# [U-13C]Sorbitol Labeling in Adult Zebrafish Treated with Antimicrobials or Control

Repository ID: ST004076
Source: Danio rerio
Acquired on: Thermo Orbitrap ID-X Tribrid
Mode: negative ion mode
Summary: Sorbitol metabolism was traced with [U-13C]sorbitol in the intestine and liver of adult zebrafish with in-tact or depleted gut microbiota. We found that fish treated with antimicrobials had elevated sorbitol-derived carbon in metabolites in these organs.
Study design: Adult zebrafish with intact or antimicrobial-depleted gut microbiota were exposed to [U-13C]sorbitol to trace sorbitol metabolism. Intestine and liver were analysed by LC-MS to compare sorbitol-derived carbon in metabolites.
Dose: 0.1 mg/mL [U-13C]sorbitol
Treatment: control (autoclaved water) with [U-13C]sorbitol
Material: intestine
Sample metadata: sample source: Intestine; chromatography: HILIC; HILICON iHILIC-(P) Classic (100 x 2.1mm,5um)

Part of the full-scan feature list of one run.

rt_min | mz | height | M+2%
15.96 | 78.959 | 3.4e4 | -
15.96 | 156.991 | 1.9e4 | -
15.96 | 101.024 | 1.3e4 | -
15.98 | 125.900 | 3.4e4 | -
16.00 | 125.900 | 4.3e4 | -
16.01 | 174.952 | 1.7e4 | -
16.02 | 120.038 | 2.0e4 | -
16.04 | 112.052 | 7.4e3 | -
16.05 | 118.993 | 1.1e4 | -
16.06 | 89.024 | 1.3e5 | -
16.06 | 174.952 | 1.6e4 | -
16.06 | 174.951 | 8.7e3 | -
16.09 | 125.900 | 3.1e4 | -
16.11 | 182.989 | 9.2e4 | -
16.11 | 78.959 | 3.6e4 | -
16.11 | 116.072 | 1.3e4 | -
16.13 | 88.041 | 4.9e3 | -
16.14 | 288.901 | 8.3e3 | -
16.16 | 78.959 | 3.3e4 | -
16.18 | 114.933 | 1.5e4 | -
16.19 | 338.989 | 4.9e3 | -
16.20 | 120.038 | 1.5e4 | -
16.22 | 174.952 | 1.6e4 | -
16.22 | 141.019 | 1.2e4 | -
16.22 | 112.939 | 7.3e3 | -
16.25 | 68.996 | 4.4e4 | -
16.25 | 141.020 | 1.1e4 | -
16.26 | 114.936 | 3.6e4 | -
16.27 | 99.008 | 4.1e3 | -
16.29 | 78.959 | 3.1e4 | -
16.30 | 182.989 | 9.0e4 | -
16.31 | 174.952 | 1.4e4 | -
16.33 | 156.991 | 2.0e4 | -
16.35 | 89.025 | 1.3e5 | -
16.35 | 111.929 | 6.9e3 | -
16.35 | 121.031 | 6.2e3 | -
16.38 | 174.952 | 1.3e4 | -
16.38 | 127.015 | 5.9e3 | -
16.40 | 182.989 | 9.4e4 | -
16.41 | 201.027 | 5.0e3 | -
16.42 | 78.959 | 3.0e4 | -
16.43 | 174.952 | 1.6e4 | -
16.46 | 125.900 | 3.8e4 | -
16.48 | 78.959 | 3.0e4 | -
16.50 | 89.024 | 1.4e5 | -
16.53 | 254.981 | 7.0e3 | -
16.56 | 78.959 | 3.1e4 | -
16.57 | 89.024 | 1.3e5 | -
16.57 | 78.959 | 2.6e4 | -
16.58 | 125.900 | 3.9e4 | -
16.60 | 89.024 | 1.3e5 | -
16.60 | 112.052 | 5.1e3 | -
16.61 | 270.007 | 1.4e4 | 6
16.66 | 174.952 | 1.4e4 | -
16.67 | 89.024 | 1.3e5 | -
16.68 | 99.007 | 5.4e3 | -
16.69 | 120.038 | 2.0e4 | -
16.70 | 125.900 | 3.7e4 | -
16.71 | 113.000 | 4.2e3 | -
16.74 | 78.959 | 2.9e4 | -
16.74 | 174.952 | 1.4e4 | -
16.75 | 125.900 | 3.3e4 | -
16.75 | 156.991 | 1.7e4 | -
16.75 | 121.031 | 6.4e3 | -
16.77 | 125.900 | 3.1e4 | -
16.77 | 99.007 | 5.6e3 | -
16.78 | 89.025 | 1.4e5 | -
16.79 | 88.004 | 5.8e3 | -
16.81 | 141.020 | 8.9e3 | -
16.82 | 89.024 | 1.4e5 | -
16.82 | 78.959 | 2.9e4 | -
16.82 | 174.952 | 1.4e4 | -
16.83 | 111.020 | 3.9e3 | -
16.85 | 89.025 | 1.2e5 | -
16.86 | 88.040 | 8.8e3 | -
16.87 | 78.959 | 2.9e4 | -
16.90 | 283.013 | 8.5e3 | -
16.91 | 89.024 | 1.3e5 | -
16.93 | 125.900 | 4.1e4 | -
16.93 | 121.031 | 6.6e3 | -
16.95 | 89.024 | 1.4e5 | -
16.95 | 78.959 | 2.7e4 | -
16.95 | 174.965 | 4.6e3 | -
16.98 | 174.960 | 3.8e4 | -
17.01 | 78.959 | 3.1e4 | -
17.01 | 119.037 | 1.3e4 | -
17.02 | 116.072 | 1.5e4 | -
17.02 | 141.020 | 9.4e3 | -
17.03 | 174.952 | 1.4e4 | -
17.06 | 94.981 | 4.2e4 | -
17.06 | 125.900 | 3.9e4 | -
17.06 | 174.952 | 1.4e4 | -
17.16 | 121.031 | 7.1e3 | -
17.16 | 75.009 | 6.8e3 | -
17.17 | 120.038 | 2.0e4 | -
17.20 | 89.024 | 1.3e5 | -
17.20 | 174.952 | 1.4e4 | -
17.20 | 117.020 | 5.2e3 | -
17.21 | 78.959 | 2.6e4 | -
17.24 | 89.024 | 1.3e5 | -
17.25 | 125.900 | 4.0e4 | -
17.26 | 78.959 | 3.0e4 | -
17.26 | 174.952 | 1.4e4 | -
17.29 | 141.019 | 9.1e3 | -
17.32 | 101.024 | 1.6e4 | -
17.32 | 174.952 | 1.3e4 | -
17.33 | 89.024 | 1.4e5 | -
17.35 | 416.866 | 3.9e3 | -
17.38 | 141.020 | 7.7e3 | -
17.38 | 121.031 | 7.0e3 | -
17.39 | 78.959 | 2.8e4 | -
17.39 | 73.029 | 2.7e4 | -
17.39 | 234.923 | 3.9e3 | -
17.42 | 125.900 | 4.2e4 | -
17.43 | 155.002 | 9.3e4 | -
17.45 | 78.959 | 2.9e4 | -
17.45 | 141.021 | 5.8e3 | -
17.47 | 99.007 | 5.2e3 | -
17.48 | 120.038 | 1.8e4 | -
17.49 | 89.024 | 1.4e5 | -
17.50 | 125.900 | 4.0e4 | -
17.50 | 78.959 | 2.9e4 | -
17.55 | 196.976 | 5.1e3 | -
17.56 | 89.024 | 1.4e5 | -
17.56 | 103.040 | 3.5e4 | -
17.56 | 78.959 | 2.9e4 | -
17.58 | 120.038 | 2.0e4 | -
17.58 | 141.020 | 9.3e3 | -
17.62 | 142.020 | 1.7e4 | -
17.64 | 125.900 | 3.8e4 | -
17.64 | 73.029 | 2.6e4 | -
17.64 | 174.952 | 1.4e4 | -
17.64 | 117.019 | 8.8e3 | -
17.64 | 121.032 | 6.0e3 | -
17.66 | 89.024 | 1.4e5 | -
17.66 | 141.020 | 8.2e3 | -
17.67 | 88.041 | 5.4e3 | -
17.68 | 78.959 | 2.8e4 | -
17.69 | 89.024 | 1.3e5 | -
17.71 | 68.996 | 3.4e4 | -
17.73 | 174.952 | 1.2e4 | -
17.75 | 78.959 | 2.5e4 | -
17.77 | 125.900 | 3.6e4 | -
17.77 | 174.961 | 3.4e4 | -
17.78 | 174.960 | 3.1e4 | -
17.78 | 78.959 | 2.7e4 | -
17.78 | 141.020 | 1.1e4 | -
17.79 | 303.055 | 5.0e3 | -
17.79 | 99.007 | 4.4e3 | -
17.80 | 175.961 | 7.0e3 | -
17.80 | 147.030 | 4.0e3 | -
17.81 | 89.024 | 1.4e5 | -
17.81 | 174.952 | 1.2e4 | -
17.81 | 342.044 | 7.0e3 | -
17.82 | 302.052 | 6.8e4 | -
17.83 | 496.026 | 2.4e4 | -
17.85 | 141.020 | 7.8e3 | -
17.88 | 120.038 | 2.0e4 | -
17.90 | 78.959 | 2.5e4 | -
17.93 | 125.900 | 4.1e4 | -
17.97 | 174.952 | 1.7e4 | -
17.97 | 141.019 | 7.7e3 | -
17.98 | 103.040 | 3.3e4 | -
17.98 | 73.029 | 2.9e4 | -
17.98 | 78.959 | 2.9e4 | -
17.98 | 101.024 | 1.8e4 | -
18.01 | 141.020 | 8.5e3 | -
18.02 | 121.031 | 8.6e3 | -
18.06 | 125.900 | 4.0e4 | -
18.06 | 174.952 | 1.2e4 | -
18.07 | 94.981 | 4.8e4 | -
18.07 | 174.960 | 3.5e4 | -
18.07 | 118.993 | 1.6e4 | -
18.08 | 89.024 | 1.4e5 | -
18.11 | 141.020 | 7.6e3 | -
18.12 | 89.025 | 1.3e5 | -
18.13 | 99.007 | 5.0e3 | -
18.14 | 78.959 | 2.4e4 | -
18.14 | 416.867 | 3.9e3 | -
18.16 | 121.031 | 7.1e3 | -
18.17 | 174.952 | 1.1e4 | -
18.19 | 111.020 | 5.1e3 | -
18.20 | 125.900 | 4.1e4 | -
18.20 | 98.024 | 4.1e3 | -
18.22 | 120.038 | 1.8e4 | -
18.25 | 94.981 | 4.3e4 | -
18.28 | 141.020 | 8.3e3 | -
18.30 | 89.025 | 1.4e5 | -
18.33 | 174.952 | 1.1e4 | -
18.33 | 121.031 | 8.9e3 | -
18.34 | 125.900 | 4.3e4 | -
18.34 | 78.959 | 2.3e4 | -
18.35 | 89.024 | 1.4e5 | -
18.35 | 201.026 | 5.6e3 | -
18.35 | 109.040 | 4.1e3 | -
18.36 | 505.979 | 5.6e3 | -
18.38 | 78.959 | 2.3e4 | -
18.38 | 120.038 | 1.9e4 | -
18.39 | 174.952 | 1.6e4 | -
18.39 | 119.032 | 3.8e3 | -
18.40 | 121.031 | 6.7e3 | -
18.46 | 121.031 | 7.9e3 | -
18.46 | 141.020 | 7.3e3 | -
18.49 | 89.024 | 1.4e5 | -
18.50 | 125.900 | 3.6e4 | -
18.51 | 123.902 | 1.1e5 | -
18.52 | 89.024 | 1.4e5 | -
18.53 | 238.901 | 4.7e3 | -
18.54 | 238.897 | 5.3e3 | -
18.55 | 141.020 | 7.4e3 | -
18.57 | 99.007 | 5.2e3 | -
18.58 | 174.951 | 8.3e3 | -
18.59 | 414.856 | 7.1e3 | -
18.59 | 436.838 | 5.9e3 | -
18.61 | 78.959 | 2.3e4 | -
18.61 | 260.873 | 9.7e3 | -
18.61 | 78.958 | 3.9e3 | -
18.62 | 121.031 | 4.8e3 | -
18.64 | 141.020 | 6.3e3 | -
18.65 | 89.024 | 1.4e5 | -
18.65 | 125.900 | 4.1e4 | -
18.65 | 124.041 | 4.2e3 | -
18.68 | 120.038 | 1.7e4 | -
18.68 | 174.952 | 1.1e4 | -
18.69 | 118.993 | 1.4e4 | -
18.69 | 141.020 | 8.3e3 | -
18.71 | 68.996 | 4.6e4 | -
18.71 | 101.024 | 1.4e4 | -
18.72 | 78.959 | 2.4e4 | -
18.74 | 174.952 | 1.0e4 | -
18.77 | 89.024 | 1.4e5 | -
18.77 | 125.900 | 3.4e4 | -
18.79 | 78.959 | 2.4e4 | -
18.80 | 113.000 | 4.6e3 | -
18.83 | 125.900 | 4.0e4 | -
18.85 | 78.959 | 2.2e4 | -
18.87 | 94.981 | 4.7e4 | -
18.88 | 89.024 | 1.4e5 | -
18.91 | 174.952 | 1.4e4 | -
18.95 | 89.024 | 1.4e5 | -
18.96 | 78.959 | 2.1e4 | -
18.99 | 125.900 | 3.5e4 | -
19.00 | 78.959 | 2.3e4 | -
19.00 | 120.038 | 1.8e4 | -
19.01 | 141.020 | 8.3e3 | -
19.04 | 125.900 | 4.1e4 | -
19.05 | 89.024 | 1.4e5 | -
19.06 | 174.952 | 1.3e4 | -
19.06 | 99.007 | 5.0e3 | -
19.08 | 78.959 | 2.3e4 | -
19.09 | 141.020 | 7.5e3 | -
19.12 | 89.025 | 1.4e5 | -
19.12 | 121.031 | 9.2e3 | -
19.14 | 89.024 | 1.5e5 | -
19.18 | 121.031 | 8.5e3 | -
19.23 | 141.020 | 8.7e3 | -
19.25 | 174.952 | 1.4e4 | -
19.30 | 89.024 | 1.5e5 | -
19.31 | 78.959 | 2.5e4 | -
19.35 | 89.025 | 1.5e5 | -
19.37 | 106.041 | 7.8e3 | -
19.40 | 78.959 | 2.1e4 | -
19.43 | 256.961 | 5.7e3 | -
19.44 | 78.959 | 2.4e4 | -
